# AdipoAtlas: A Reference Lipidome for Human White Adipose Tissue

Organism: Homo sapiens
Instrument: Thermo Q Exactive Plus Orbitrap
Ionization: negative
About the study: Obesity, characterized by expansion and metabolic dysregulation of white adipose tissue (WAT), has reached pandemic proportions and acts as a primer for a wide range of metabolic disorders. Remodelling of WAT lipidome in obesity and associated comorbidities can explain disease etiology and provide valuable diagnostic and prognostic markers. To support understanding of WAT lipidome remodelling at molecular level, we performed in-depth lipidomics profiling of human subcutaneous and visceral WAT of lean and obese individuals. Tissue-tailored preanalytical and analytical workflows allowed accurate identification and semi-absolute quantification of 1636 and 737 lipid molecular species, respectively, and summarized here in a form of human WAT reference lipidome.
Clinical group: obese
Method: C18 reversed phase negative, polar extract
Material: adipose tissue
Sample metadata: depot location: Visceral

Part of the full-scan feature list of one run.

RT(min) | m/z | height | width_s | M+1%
14.58 | 552.463 | 1.5e5 | 11 | -
14.59 | 542.434 | 4.8e4 | 10 | -
14.61 | 216.937 | 5.8e4 | 24 | -
14.61 | 693.471 | 5.1e4 | 18 | 43
14.61 | 709.505 | 4.0e4 | 11 | 48
14.62 | 991.483 | 6.1e4 | 11 | 48
14.62 | 505.372 | 4.4e4 | 10 | -
14.63 | 787.521 | 2.8e5 | 15 | 43
14.63 | 855.509 | 1.7e5 | 15 | 45
14.63 | 136.872 | 4.1e4 | 26 | -
14.63 | 659.510 | 3.9e4 | 15 | -
14.65 | 924.500 | 4.0e4 | 15 | -
14.69 | 923.496 | 8.0e4 | 15 | -
14.69 | 849.492 | 3.8e4 | 14 | -
14.72 | 160.976 | 1.0e5 | 4 | -
14.77 | 1151.705 | 5.4e4 | 10 | 63
14.81 | 160.976 | 1.0e5 | 4 | -
14.83 | 379.321 | 3.6e4 | 9 | 39
14.84 | 722.497 | 3.7e4 | 16 | 54
14.84 | 813.537 | 3.4e5 | 18 | -
14.84 | 949.511 | 9.3e4 | 17 | -
14.84 | 735.521 | 4.3e4 | 13 | 57
14.84 | 746.507 | 4.0e4 | 15 | -
14.84 | 748.559 | 4.0e4 | 17 | -
14.84 | 1011.482 | 3.7e4 | 15 | -
14.85 | 653.515 | 1.8e5 | 10 | 48
14.87 | 685.526 | 4.7e4 | 15 | -
14.88 | 814.540 | 1.4e5 | 17 | 27
14.88 | 745.503 | 8.2e4 | 19 | -
14.88 | 875.507 | 3.7e4 | 17 | -
14.89 | 747.556 | 2.1e5 | 16 | -
14.89 | 881.524 | 1.8e5 | 16 | 47
14.89 | 1017.499 | 5.9e4 | 17 | 50
14.89 | 950.515 | 4.5e4 | 12 | 27
14.94 | 795.517 | 4.3e4 | 14 | -
14.99 | 642.440 | 1.5e5 | 12 | 38
14.99 | 748.513 | 1.2e5 | 18 | 39
14.99 | 786.842 | 4.9e4 | 29 | -
14.99 | 627.379 | 4.3e4 | 13 | 38
15.00 | 545.453 | 8.8e5 | 12 | 31
15.00 | 115.920 | 3.9e5 | 7 | -
15.00 | 554.459 | 3.8e5 | 10 | 39
15.00 | 596.450 | 2.7e5 | 10 | 33
15.00 | 482.456 | 2.1e5 | 10 | 38
15.00 | 553.463 | 1.1e5 | 9 | -
15.00 | 598.427 | 7.1e4 | 11 | 39
15.00 | 132.118 | 4.1e4 | 9 | -
15.02 | 216.937 | 3.6e4 | 5 | -
15.03 | 547.459 | 5.4e4 | 14 | -
15.03 | 712.838 | 5.3e4 | 27 | -
15.05 | 528.442 | 8.9e4 | 6 | 31
15.06 | 115.920 | 3.4e5 | 3 | -
15.07 | 798.528 | 6.4e4 | 15 | 52
15.07 | 637.520 | 6.0e4 | 11 | -
15.15 | 572.489 | 8.3e4 | 18 | 38
15.16 | 771.517 | 3.1e5 | 12 | 52
15.16 | 857.518 | 2.6e5 | 8 | 55
15.16 | 839.505 | 4.8e4 | 10 | 48
15.16 | 874.560 | 7.4e4 | 13 | 60
15.16 | 263.877 | 6.8e4 | 103 | -
15.16 | 404.881 | 4.5e4 | 13 | -
15.18 | 773.524 | 4.0e4 | 13 | -
15.19 | 883.533 | 3.5e5 | 9 | 55
15.19 | 951.520 | 4.2e4 | 9 | -
15.20 | 234.761 | 5.3e4 | 25 | -
15.20 | 435.347 | 3.7e4 | 8 | -
15.21 | 540.463 | 5.0e4 | 9 | -
15.21 | 505.370 | 4.9e4 | 10 | 40
15.23 | 146.966 | 8.9e4 | 33 | -
15.23 | 885.540 | 4.8e4 | 9 | -
15.23 | 910.503 | 4.0e4 | 16 | -
15.24 | 419.353 | 3.1e5 | 10 | 31
15.24 | 577.332 | 7.0e4 | 10 | 37
15.29 | 721.550 | 6.6e4 | 16 | 59
15.31 | 774.528 | 3.9e5 | 20 | 45
15.31 | 842.516 | 7.2e4 | 19 | 54
15.31 | 216.937 | 5.7e4 | 21 | -
15.36 | 859.533 | 1.0e5 | 10 | -
15.37 | 160.976 | 1.1e5 | 35 | -
15.40 | 707.486 | 7.0e4 | 14 | 47
15.40 | 860.537 | 4.9e4 | 10 | -
15.43 | 936.519 | 6.2e4 | 11 | -
15.44 | 800.544 | 6.2e5 | 17 | -
15.44 | 850.560 | 3.0e5 | 16 | -
15.44 | 918.547 | 6.3e4 | 11 | -
15.44 | 598.505 | 4.6e4 | 9 | -
15.48 | 160.976 | 1.0e5 | 6 | -
15.48 | 937.511 | 5.9e4 | 8 | 43
15.49 | 851.563 | 1.7e5 | 16 | 28
15.49 | 801.535 | 9.9e4 | 11 | 62
15.49 | 239.949 | 4.1e4 | 27 | -
15.49 | 870.526 | 4.0e4 | 13 | 34
15.52 | 869.522 | 7.7e4 | 13 | -
15.55 | 160.976 | 1.1e5 | 9 | -
15.57 | 216.937 | 4.6e4 | 38 | -
15.60 | 1173.760 | 2.2e5 | 9 | 86
15.60 | 135.010 | 4.7e4 | 58 | -
15.65 | 960.519 | 4.7e4 | 12 | 47
15.67 | 762.507 | 4.4e4 | 22 | -
15.67 | 239.059 | 3.8e4 | 11 | -
